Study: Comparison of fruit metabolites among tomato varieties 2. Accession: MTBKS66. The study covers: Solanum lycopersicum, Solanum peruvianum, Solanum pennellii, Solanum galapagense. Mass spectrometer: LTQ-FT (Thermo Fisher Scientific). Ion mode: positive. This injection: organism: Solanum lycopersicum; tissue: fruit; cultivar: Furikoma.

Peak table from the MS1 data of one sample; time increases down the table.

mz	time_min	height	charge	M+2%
810.397	13.11	3.4e4	-	-
285.083	13.11	1.8e4	-	-
198.185	13.11	1.5e4	-	-
195.088	13.11	1.2e4	-	-
171.076	13.11	1.0e4	-	-
834.406	13.11	7.5e3	-	-
249.206	13.16	3.1e4	-	-
184.060	13.16	2.9e4	-	-
469.353	13.16	2.2e4	-	-
142.097	13.16	2.1e4	-	-
541.281	13.16	1.4e4	-	-
1101.661	13.16	8.2e3	-	-
625.275	13.16	4.7e3	-	-
274.006	13.16	4.7e3	-	-
379.039	13.19	3.6e4	-	-
352.160	13.19	2.5e4	-	-
218.129	13.19	2.3e4	-	-
792.332	13.19	1.7e4	-	-
378.046	13.22	5.4e3	-	-
810.948	13.22	4.3e3	-	-
218.129	13.25	3.7e4	-	-
350.171	13.25	1.0e4	-	-
470.357	13.25	8.5e3	-	-
1123.677	13.25	7.9e3	-	-
177.103	13.25	6.3e3	-	-
609.243	13.25	5.1e3	-	-
177.102	13.28	5.4e4	-	-
298.114	13.28	2.9e4	-	-
308.000	13.30	1.1e4	-	-
173.128	13.30	8.5e3	-	-
1103.701	13.33	1.1e4	-	-
812.417	13.33	1.1e4	-	-
359.748	13.33	7.4e3	-	-
236.114	13.33	4.3e3	-	-
501.208	13.36	1.5e4	-	-
810.374	13.36	1.2e4	-	-
271.075	13.36	1.1e4	-	-
377.045	13.36	4.8e3	-	-
469.353	13.39	1.8e4	-	-
542.201	13.42	3.1e4	-	-
